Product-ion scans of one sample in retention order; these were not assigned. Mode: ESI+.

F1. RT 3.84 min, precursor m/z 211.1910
strong (>30%): 105.033 135.117 149.060 175.148
medium (5-30%): 99.043 133.101 136.119 137.093 141.091 150.060 153.128 154.094 177.092 195.101

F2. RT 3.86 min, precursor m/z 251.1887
strong (>30%): 104.069 119.089 191.171 233.149 249.145
medium (5-30%): 92.055 105.033 119.991 176.995 191.111 217.163 218.163 231.133 241.132

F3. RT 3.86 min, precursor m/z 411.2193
strong (>30%): 217.083
medium (5-30%): 175.141 181.124 187.072 193.122 218.085 223.066 235.095 351.139 377.236 390.672 393.731 409.222 409.253

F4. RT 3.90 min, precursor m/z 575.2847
strong (>30%): 261.108 337.105 338.108
medium (5-30%): 179.001 262.111 335.183 339.105 349.212
weak (<5%): 195.025 233.059 289.181 360.119 365.140 380.222

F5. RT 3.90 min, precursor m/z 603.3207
strong (>30%): 365.137 366.139
medium (5-30%): 261.108 262.110 333.198
weak (<5%): 367.216 390.196 401.174 468.279 484.836 497.251 507.182 526.979 551.301

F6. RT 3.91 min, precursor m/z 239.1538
strong (>30%): 105.033 163.075
medium (5-30%): 106.035 164.077 223.131

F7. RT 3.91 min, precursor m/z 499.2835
strong (>30%): 261.110
medium (5-30%): 95.051 119.085 163.048 193.123 259.092 262.114 271.101 283.134 291.157 294.176 337.187 478.296 497.269

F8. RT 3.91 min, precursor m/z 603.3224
strong (>30%): 365.136
medium (5-30%): 114.051 151.037 177.114 245.075 261.108 283.834 287.190 351.721 365.206 366.136 387.091 387.145 459.168

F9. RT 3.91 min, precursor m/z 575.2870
strong (>30%): 261.110 337.104 365.135
medium (5-30%): 111.083 125.061 243.133 268.072 315.094 335.181 338.106 345.179 366.141 440.218 477.244

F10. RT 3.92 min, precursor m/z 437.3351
strong (>30%): 435.236 435.270
medium (5-30%): 163.087 217.098 241.092 243.096 279.164 313.237 321.167 334.167 379.212 403.240 424.137 435.032

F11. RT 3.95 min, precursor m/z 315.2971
strong (>30%): 149.060 212.201
medium (5-30%): 105.034 150.063 213.204

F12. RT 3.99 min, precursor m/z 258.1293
strong (>30%): 105.034 163.075 239.128
medium (5-30%): 106.037 160.989 164.079 240.130
weak (<5%): 179.001 197.013

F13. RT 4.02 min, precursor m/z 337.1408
strong (>30%): 136.117 143.029 193.122 262.112 263.082 293.038 302.179 311.054 318.162 319.116 330.655 335.185 335.223 335.253

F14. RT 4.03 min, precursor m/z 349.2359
strong (>30%): 105.032 127.048 151.110 181.081 209.110 233.135 253.073 259.105 275.202 276.126 281.171 295.091 333.211 347.180

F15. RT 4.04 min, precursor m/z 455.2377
strong (>30%): 123.046 132.971 191.033 195.041 205.123 227.175 243.053 246.097 266.090 337.658 407.158 425.181 453.201 453.250

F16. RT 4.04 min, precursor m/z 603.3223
strong (>30%): 365.136
medium (5-30%): 261.108 262.112 365.199 366.141 369.235 525.241
weak (<5%): 113.062 183.116 203.103 253.089 313.177 364.923 580.188

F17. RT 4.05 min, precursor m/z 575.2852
strong (>30%): 261.110 337.105
medium (5-30%): 160.985 164.073 179.001 179.064 197.010 262.114 335.188 338.108 340.072 358.080 403.254 537.344

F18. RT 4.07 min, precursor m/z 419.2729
strong (>30%): 213.111 227.128 231.121 245.136 383.207 401.216
medium (5-30%): 107.082 217.143 258.095 261.110 302.128 369.234 387.234 402.221

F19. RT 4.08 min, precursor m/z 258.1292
strong (>30%): 163.076 239.128
medium (5-30%): 105.033 117.090 164.078 197.081 240.131
weak (<5%): 106.036 123.043 160.990 179.002 197.012 206.087

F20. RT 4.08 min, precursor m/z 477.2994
strong (>30%): 105.033 163.075 239.129
medium (5-30%): 106.036 117.090 149.098 164.079 213.112 231.125 240.131 289.185 442.254 459.254 460.281

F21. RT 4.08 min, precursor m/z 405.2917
strong (>30%): 125.093 217.142 227.127 245.140 246.142 387.240
medium (5-30%): 171.101 189.110 199.132 228.132 258.100 369.223 388.239 403.159

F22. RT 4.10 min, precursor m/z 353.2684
strong (>30%): 295.200 351.208
medium (5-30%): 99.042 119.082 163.107 167.107 183.099 189.128 209.085 239.108 251.093 267.177 335.217 339.179

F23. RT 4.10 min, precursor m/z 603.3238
strong (>30%): 261.110 365.135
medium (5-30%): 195.063 213.028 262.114 267.158 306.148 347.235 363.212 366.138 367.136 367.209 391.025 442.185

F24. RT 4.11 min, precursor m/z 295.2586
strong (>30%): 151.110 259.206 277.217
medium (5-30%): 125.096 135.117 149.134 165.122 171.101 189.115 221.158 235.167 241.193 250.228 275.261

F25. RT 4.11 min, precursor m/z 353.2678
strong (>30%): 351.207
medium (5-30%): 127.039 135.082 142.072 155.033 163.109 198.051 207.078 213.097 226.107 261.180 269.127 317.169 317.213

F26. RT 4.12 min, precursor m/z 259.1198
strong (>30%): 199.168
medium (5-30%): 105.033 106.085 129.075 133.106 147.070 156.171 163.074 165.083 169.871 171.836 200.168 242.226 243.189

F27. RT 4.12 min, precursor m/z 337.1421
strong (>30%): 133.970 143.105 149.095 158.115 159.077 174.061 236.013 248.022 257.095 265.166 297.167 319.184 335.179 335.220

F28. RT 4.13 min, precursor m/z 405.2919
strong (>30%): 387.238
medium (5-30%): 125.094 171.100 189.112 217.143 227.128 245.138 369.228 370.228 388.240
weak (<5%): 143.107 228.131 246.143 403.245

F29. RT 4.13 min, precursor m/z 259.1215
strong (>30%): 89.081 105.033 164.075 199.169
medium (5-30%): 88.073 107.041 184.109 189.167 191.094 207.175 209.149 225.094 239.271 250.108

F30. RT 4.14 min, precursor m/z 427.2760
strong (>30%): 175.157 181.116 261.112 389.199 425.225 425.247
medium (5-30%): 105.071 175.117 176.073 263.076 303.074 345.093 385.119 425.163

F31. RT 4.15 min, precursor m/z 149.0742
strong (>30%): 105.034
medium (5-30%): 107.045 108.089 110.005 119.082 121.061 124.972 132.012 132.040 137.051

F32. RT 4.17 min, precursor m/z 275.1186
strong (>30%): 143.076 147.119 151.142 183.137 213.092 215.023 221.086 233.070 238.128 241.132 253.085 256.175 257.236 258.168

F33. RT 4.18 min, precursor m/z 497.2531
strong (>30%): 261.110
medium (5-30%): 91.054 259.088 262.111 337.104 437.185 461.332
weak (<5%): 123.079 293.219 305.134 343.183 371.094 382.183 401.234

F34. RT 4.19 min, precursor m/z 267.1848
strong (>30%): 109.029 113.062 123.079 147.083 149.101 152.077 169.064 206.146 207.112 210.119 222.151 229.094 248.132 265.147

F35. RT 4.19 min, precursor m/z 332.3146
strong (>30%): 149.059 314.270
medium (5-30%): 105.032 106.034 123.141 144.024 150.061 151.098 247.059 258.188 278.245 296.262 315.269 330.260

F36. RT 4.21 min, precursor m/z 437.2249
strong (>30%): 377.158 435.272
medium (5-30%): 142.075 181.053 208.074 223.103 235.129 236.136 307.193 317.136 318.133 378.156 400.267 420.162

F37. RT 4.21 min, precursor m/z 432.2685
strong (>30%): 235.133 295.154
medium (5-30%): 99.080 117.069 119.089 146.074 151.073 218.092 226.081 236.140 289.073 296.152 314.142 413.222

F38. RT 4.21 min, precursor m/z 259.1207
strong (>30%): 111.119 143.086 153.020 157.020 160.069 164.077 186.070 201.158 202.090 203.100 218.119 225.159 225.187 243.124

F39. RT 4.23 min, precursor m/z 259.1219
strong (>30%): 105.032 123.079 163.075 164.081 165.079 167.146 174.022 176.105 189.071 210.125 223.142 236.095 239.133 257.246

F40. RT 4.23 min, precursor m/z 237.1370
strong (>30%): 105.034 163.075
medium (5-30%): 97.064 110.107 115.074 117.092 123.042 138.021 164.082 189.041 193.094 213.101 227.059 228.069

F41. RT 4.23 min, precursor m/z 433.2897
strong (>30%): 227.128 245.138 415.232
medium (5-30%): 125.096 171.101 189.114 228.131 246.143 397.221 398.231 416.230
weak (<5%): 119.085 235.135 247.144

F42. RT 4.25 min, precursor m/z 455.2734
strong (>30%): 97.099 185.020 231.030 239.093 299.118 301.098 327.132 393.270 407.114 412.071 418.013 440.281 452.281 453.267

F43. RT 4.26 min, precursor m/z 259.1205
strong (>30%): 123.077 157.023 164.082 185.057 193.094 201.156 202.059 207.151 217.098 225.095 227.128 234.096 236.102 257.170

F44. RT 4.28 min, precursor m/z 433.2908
strong (>30%): 227.128 245.138 415.233 416.237
medium (5-30%): 97.100 125.098 171.102 189.111 228.131 246.142 397.223 398.225 417.241
weak (<5%): 399.230

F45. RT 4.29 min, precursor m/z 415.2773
strong (>30%): 125.095 171.102 189.111 227.127 397.222
medium (5-30%): 119.088 175.111 228.130 235.131 261.108 295.159 296.096 399.238 413.210

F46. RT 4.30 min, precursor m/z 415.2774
strong (>30%): 125.094 171.103 189.112 227.129
medium (5-30%): 97.102 172.105 228.131 235.133 245.131 261.113 343.227 379.209 379.253 397.225

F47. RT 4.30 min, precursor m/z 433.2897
strong (>30%): 227.128 245.138 397.222 415.234 416.235
medium (5-30%): 97.100 107.084 125.095 171.102 189.112 228.132 229.127 246.141 398.227

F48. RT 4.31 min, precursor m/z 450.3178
strong (>30%): 227.128 245.139 397.220 415.234
medium (5-30%): 125.097 133.088 197.024 246.140 276.150 398.225 416.233 417.231 435.841 448.241

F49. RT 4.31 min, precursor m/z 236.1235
strong (>30%): 163.076
medium (5-30%): 100.074 105.034 117.090 121.107 171.032 185.076 196.048 197.007 207.055 215.088 219.104 225.095 234.082

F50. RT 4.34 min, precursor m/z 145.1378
strong (>30%): 103.075 109.104 115.075 117.090
medium (5-30%): 99.082 104.079 110.103 127.075 127.109

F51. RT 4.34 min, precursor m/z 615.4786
strong (>30%): 219.088 237.100 345.197 363.204 489.309
medium (5-30%): 183.073 184.072 201.079 327.184 364.210 381.217 490.316 491.325 577.362

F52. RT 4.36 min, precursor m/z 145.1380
strong (>30%): 103.074 109.100 115.075 117.090
medium (5-30%): 104.008 104.077 118.093 121.975 124.966 125.095 127.110 128.059 131.967 143.079

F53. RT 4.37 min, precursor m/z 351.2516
strong (>30%): 93.050 101.059 105.068 109.100 143.079 191.146 195.058 205.123 208.086 239.130 245.134 313.255 349.197 349.232

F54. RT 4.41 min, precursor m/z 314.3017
strong (>30%): 105.033 149.060
medium (5-30%): 106.038 107.045 109.098 113.098 150.060 161.095 171.099 197.110 218.169 244.105 278.689 296.237

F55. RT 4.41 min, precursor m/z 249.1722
strong (>30%): 209.065 231.131 244.792 247.131
medium (5-30%): 109.062 110.099 136.084 144.098 145.110 147.078 187.119 191.146 218.101 223.023

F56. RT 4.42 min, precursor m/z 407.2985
strong (>30%): 139.046 149.028 181.017 185.128 192.087 209.157 237.102 240.158 304.225 313.199 369.224 371.243 387.243 405.253

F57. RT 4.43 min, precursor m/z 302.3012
strong (>30%): 266.247
medium (5-30%): 106.065 109.100 171.133 183.175 225.156 237.238 248.239 249.218 254.240 266.032 267.250 284.261 285.163

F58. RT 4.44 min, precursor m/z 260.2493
strong (>30%): 106.087 199.168
medium (5-30%): 96.087 107.093 113.058 121.100 155.145 174.103 192.096 226.122 238.092 242.146 242.214 243.227

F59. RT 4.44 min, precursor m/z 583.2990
strong (>30%): 115.056 117.074 130.073 159.096 161.092 322.132 328.194 465.732 513.187 523.202 580.345 581.222 581.316 581.364

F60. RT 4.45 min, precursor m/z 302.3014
strong (>30%): 266.248
medium (5-30%): 113.060 120.081 183.173 236.238 249.221 267.251 284.256
weak (<5%): 123.114 223.204 237.242 248.230 254.244 265.234

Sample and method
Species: Homo sapiens
MS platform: maXis
Preparation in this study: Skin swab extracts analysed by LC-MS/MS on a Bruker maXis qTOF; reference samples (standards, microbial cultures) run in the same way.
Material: skin swab
Study: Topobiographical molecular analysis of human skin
